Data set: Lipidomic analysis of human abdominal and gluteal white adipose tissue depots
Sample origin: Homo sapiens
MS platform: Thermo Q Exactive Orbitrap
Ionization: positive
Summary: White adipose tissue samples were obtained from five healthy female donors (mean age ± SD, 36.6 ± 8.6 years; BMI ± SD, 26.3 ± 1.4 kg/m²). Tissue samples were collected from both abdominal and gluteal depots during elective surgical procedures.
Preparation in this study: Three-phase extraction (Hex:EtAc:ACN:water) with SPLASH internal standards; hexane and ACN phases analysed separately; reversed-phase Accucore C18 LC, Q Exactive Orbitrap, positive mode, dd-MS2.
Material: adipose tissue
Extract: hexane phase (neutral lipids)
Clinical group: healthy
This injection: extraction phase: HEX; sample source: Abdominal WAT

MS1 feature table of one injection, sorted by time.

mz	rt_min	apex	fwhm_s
923.816	32.60	3.3e5	13
343.296	32.60	3.2e5	581
991.805	32.60	2.9e5	13
762.821	32.60	2.9e5	61
935.807	32.60	2.8e5	16
406.953	32.60	2.6e5	13
340.358	32.60	2.6e5	521
610.916	32.60	2.5e5	13
417.346	32.60	2.4e5	192
830.809	32.60	2.3e5	13
779.346	32.60	2.2e5	11
1100.760	32.60	2.1e5	13
651.336	32.60	1.7e5	51
294.241	32.60	1.7e5	37
966.783	32.60	1.6e5	16
479.263	32.60	1.6e5	187
600.885	32.60	1.6e5	13
918.812	32.60	1.5e5	433
457.276	32.60	1.3e5	75
623.305	32.60	1.2e5	40
866.779	32.60	1.2e5	329
804.846	32.65	1.3e6	11
1110.790	32.65	1.3e6	11
736.858	32.65	1.2e6	11
446.888	32.65	1.1e6	11
872.833	32.65	1.1e6	11
256.962	32.65	9.2e5	16
378.901	32.65	9.0e5	11
514.876	32.65	8.6e5	11
1178.777	32.65	8.5e5	11
940.821	32.65	7.8e5	11
273.168	32.65	6.7e5	27
650.851	32.65	6.5e5	11
582.863	32.65	6.5e5	13
460.925	32.65	5.8e5	13
718.839	32.65	5.3e5	8
528.913	32.65	4.8e5	13
596.900	32.65	4.5e5	13
786.826	32.65	4.2e5	11
351.100	32.65	3.9e5	83
542.929	32.65	3.2e5	13
854.813	32.65	3.2e5	11
732.875	32.65	3.1e5	11
392.937	32.65	3.1e5	13
664.888	32.65	3.1e5	13
922.802	32.65	2.5e5	8
310.913	32.65	2.4e5	8
678.903	32.65	2.3e5	11
800.863	32.65	2.3e5	11
304.155	32.65	2.1e5	364
990.789	32.65	2.1e5	11
868.853	32.65	1.9e5	11
739.835	32.65	1.9e5	11
317.116	32.65	1.5e5	115
271.189	32.65	1.3e5	77
315.179	32.65	1.2e5	27
300.896	32.69	1.6e6	16
368.883	32.69	1.4e6	16
436.871	32.69	1.3e6	16
504.859	32.69	1.1e6	16
572.847	32.69	9.0e5	16
640.834	32.69	7.0e5	16
708.821	32.69	5.8e5	11
776.809	32.69	5.4e5	11
844.796	32.69	4.8e5	11
912.782	32.69	3.9e5	11
980.770	32.69	2.6e5	11
255.978	32.69	2.4e5	11
399.179	32.69	2.2e5	16
773.829	32.69	1.8e5	11
1048.759	32.69	1.7e5	11
807.823	32.69	1.7e5	11
257.137	32.69	1.5e5	49
257.148	32.69	1.2e5	11
261.131	32.69	1.1e5	22
917.796	32.69	9.2e4	13
272.945	32.74	3.3e5	24
340.932	32.74	1.8e5	32
408.920	32.78	2.0e5	24
476.908	32.78	1.6e5	19
544.895	32.78	1.5e5	22
612.883	32.78	1.4e5	19
680.870	32.78	1.3e5	16
292.172	32.78	1.0e5	16
748.858	32.78	9.6e4	11
252.160	32.78	9.3e4	33
510.816	32.83	2.0e5	19
578.804	32.83	1.6e5	16
646.790	32.83	1.2e5	14
550.853	32.83	1.1e5	16
714.779	32.83	1.1e5	11
618.841	32.83	8.0e4	11
252.124	32.83	6.4e4	25
643.534	32.83	3.8e4	25
374.840	32.87	2.6e5	16
442.828	32.87	2.4e5	16
254.139	32.87	1.2e5	44
482.865	32.87	1.2e5	14
560.872	32.87	1.0e5	24
664.621	32.87	8.1e4	16
628.860	32.87	7.7e4	19
664.822	32.87	7.6e4	33
673.427	32.87	7.3e4	52
516.773	32.87	7.1e4	11
655.816	32.87	7.0e4	33
656.016	32.87	5.9e4	41
611.790	32.87	5.6e4	11
691.237	32.87	5.0e4	33
306.852	32.92	3.8e5	22
284.871	32.92	3.0e5	22
346.889	32.92	1.5e5	22
414.878	32.92	1.4e5	16
492.885	32.92	1.3e5	30
404.820	32.92	1.3e5	19
566.830	32.92	1.1e5	16
426.802	32.92	1.0e5	16
448.785	32.92	8.3e4	14
634.818	32.92	8.1e4	16
647.010	32.92	7.9e4	25
629.599	32.92	6.8e4	19
682.232	32.92	6.8e4	25
593.713	32.92	6.6e4	55
638.406	32.92	6.5e4	22
702.804	32.92	6.2e4	11
717.653	32.92	6.1e4	39
615.558	32.92	6.1e4	87
640.774	32.92	5.9e4	11
620.595	32.92	5.9e4	22
488.822	32.92	5.8e4	11
586.375	32.92	5.7e4	41
322.826	32.92	5.7e4	16
708.647	32.92	5.6e4	60
673.627	32.92	5.2e4	36
261.093	32.92	4.9e4	106
735.264	32.92	4.8e4	57
826.268	32.92	4.4e4	19
564.195	32.92	4.3e4	30
700.243	32.92	3.8e4	30
262.889	32.97	2.4e5	27
430.854	32.97	2.2e5	22
424.898	32.97	1.9e5	25
278.902	32.97	1.5e5	27
498.842	32.97	1.4e5	19
382.838	32.97	1.3e5	22
352.846	32.97	1.0e5	22
504.799	32.97	9.8e4	19
572.786	32.97	8.0e4	14
470.892	32.97	6.9e4	30
682.432	32.97	6.8e4	33
593.546	32.97	6.8e4	55
420.834	32.97	6.7e4	16
608.221	32.97	6.5e4	60
637.738	32.97	6.4e4	47
330.863	32.97	6.1e4	28
717.453	32.97	5.7e4	63
270.972	32.97	4.9e4	28
578.870	32.97	4.4e4	74
612.824	32.97	4.4e4	16
524.772	32.97	4.2e4	14
571.532	32.97	4.1e4	25
571.700	32.97	4.1e4	30
300.845	32.97	3.8e4	14
848.281	32.97	3.8e4	27
848.531	32.97	3.4e4	25
436.811	33.01	1.4e5	22
601.050	33.01	8.3e4	38
615.726	33.01	7.5e4	47
476.848	33.01	7.5e4	27
691.037	33.01	6.4e4	57
544.836	33.01	5.7e4	16
644.909	33.01	5.5e4	44
510.755	33.01	5.3e4	14
726.458	33.01	5.3e4	60
645.076	33.01	5.3e4	68
538.879	33.01	5.0e4	14
743.869	33.01	4.6e4	28
608.054	33.01	4.6e4	25
709.049	33.01	4.3e4	28
752.874	33.01	4.3e4	41
446.829	33.01	4.0e4	11
550.792	33.01	3.9e4	11
682.632	33.01	3.8e4	22
368.823	33.06	1.9e5	30
402.903	33.06	9.7e4	60
346.841	33.06	9.7e4	41
408.861	33.06	7.0e4	33
699.842	33.06	5.6e4	36
586.208	33.06	4.9e4	57
482.805	33.06	4.8e4	19
601.217	33.06	4.8e4	30
652.247	33.06	4.2e4	22
540.735	33.06	3.9e4	14
562.716	33.06	3.7e4	11
447.845	33.06	3.4e4	19
420.784	33.10	8.5e4	33
622.896	33.10	7.8e4	71
630.401	33.10	6.2e4	74
628.800	33.10	4.6e4	19
637.906	33.10	4.5e4	60
673.226	33.10	4.3e4	27
606.806	33.10	4.0e4	25
696.440	33.10	3.7e4	25
599.382	33.10	3.6e4	27
666.922	33.10	3.6e4	19
314.242	33.10	2.8e4	33
430.794	33.15	1.2e5	68
334.916	33.15	1.1e5	76
498.782	33.15	6.4e4	44
338.912	33.15	5.1e4	81
659.752	33.15	4.5e4	44
414.818	33.15	4.1e4	19
398.803	33.19	6.4e4	41
532.863	33.19	4.1e4	62
358.883	33.19	3.1e4	22
630.234	33.24	7.6e4	60
381.899	33.24	4.8e4	44
787.895	33.24	4.2e4	33
744.069	33.24	3.9e4	25
376.821	33.24	3.8e4	30
417.848	33.24	3.3e4	33
690.771	33.24	3.2e4	35
560.418	33.24	2.9e4	14
708.848	33.28	4.5e4	49
280.994	33.28	4.1e4	41
400.930	33.28	3.8e4	19
667.090	33.28	3.7e4	19
717.854	33.28	3.4e4	33
765.645	33.28	3.2e4	41
623.063	33.33	7.3e4	82
307.955	33.33	5.6e4	63
357.956	33.33	4.3e4	44
284.939	33.33	4.0e4	38
315.909	33.33	3.8e4	27
637.405	33.33	3.8e4	57
630.067	33.33	3.5e4	36
628.740	33.33	3.2e4	30
767.697	33.33	3.1e4	65
853.803	33.33	3.0e4	46
836.735	33.33	2.6e4	14
338.925	33.33	2.6e4	16
300.025	33.38	7.1e4	57
403.833	33.38	5.9e4	62
313.911	33.38	4.3e4	41
279.033	33.38	3.9e4	60
726.660	33.38	3.0e4	22
326.986	33.42	5.6e4	71
292.943	33.42	5.6e4	57
486.808	33.42	4.7e4	73
376.872	33.42	4.2e4	41
436.929	33.42	3.4e4	38
284.223	33.42	3.3e4	41
356.279	33.42	3.0e4	44
464.874	33.47	7.4e4	68
456.944	33.47	4.5e4	70
616.767	33.47	3.7e4	46
266.928	33.47	3.6e4	33
348.933	33.51	5.0e4	92
274.976	33.51	4.6e4	92
496.824	33.51	3.1e4	35
285.170	33.56	3.2e4	44
530.372	33.56	3.2e4	46
430.875	33.61	4.6e4	81
542.823	33.61	4.3e4	81
546.866	33.61	4.1e4	60
459.848	33.61	3.8e4	57
304.155	33.61	3.2e4	41
519.905	33.61	3.2e4	41
293.175	33.61	3.2e4	41
396.368	33.61	3.1e4	41
618.350	33.61	2.9e4	30
628.482	33.61	2.7e4	51
526.845	33.61	2.6e4	13
370.916	33.65	4.2e4	65
608.053	33.65	3.6e4	22
339.254	33.65	3.2e4	57
348.920	33.74	4.8e4	100
527.870	33.74	3.5e4	19
836.734	33.74	2.9e4	54
292.986	33.78	3.3e4	68
727.629	33.78	3.1e4	43
600.450	33.78	2.6e4	16
445.961	33.83	4.2e4	75
347.899	33.83	3.6e4	78
640.517	33.83	3.5e4	100
316.155	33.83	3.4e4	32
462.345	33.83	3.2e4	24
272.186	33.87	3.8e4	65
527.835	33.87	3.6e4	65
331.003	33.87	3.3e4	51
374.254	33.87	3.1e4	83
359.953	33.87	3.1e4	56
549.381	33.92	3.7e4	51
302.197	33.92	3.7e4	35
667.089	33.92	3.6e4	51
752.675	33.92	3.5e4	19
295.191	33.92	3.4e4	100
656.513	33.92	3.1e4	19
479.263	33.92	3.0e4	13
601.218	33.92	2.6e4	24
659.585	33.96	4.7e4	60
544.387	34.01	3.5e4	51
503.378	34.01	2.8e4	35
517.394	34.05	3.5e4	16
751.630	34.05	3.2e4	46
392.289	34.05	3.0e4	32
420.824	34.05	2.7e4	22
313.202	34.05	2.6e4	22
779.660	34.10	3.2e4	46
332.207	34.10	2.8e4	54
371.316	34.14	3.1e4	35
284.223	34.14	2.7e4	35
644.909	34.19	4.6e4	35
505.394	34.19	3.1e4	21
838.750	34.19	3.0e4	32
548.348	34.19	3.0e4	22
252.204	34.19	2.8e4	24
313.961	34.23	3.1e4	62
318.192	34.23	2.8e4	16
323.186	34.23	2.7e4	27
360.311	34.23	2.7e4	32
606.799	34.28	3.0e4	40
585.530	34.28	2.8e4	24
502.842	34.32	2.7e4	21
484.345	34.37	3.7e4	27
696.439	34.37	3.3e4	19
519.410	34.37	3.0e4	27
637.568	34.41	3.6e4	43
314.233	34.45	2.7e4	27
317.906	34.50	2.7e4	38
469.315	34.50	2.6e4	19
360.311	34.54	3.1e4	24
549.381	34.59	3.9e4	24
360.239	34.59	3.1e4	21
272.186	34.59	2.9e4	16
652.246	34.63	4.9e4	37
711.597	34.63	3.0e4	27
864.802	34.63	3.0e4	16
645.243	34.68	4.4e4	27
622.896	34.68	3.2e4	19
319.225	34.68	3.2e4	40
482.796	34.68	2.8e4	11
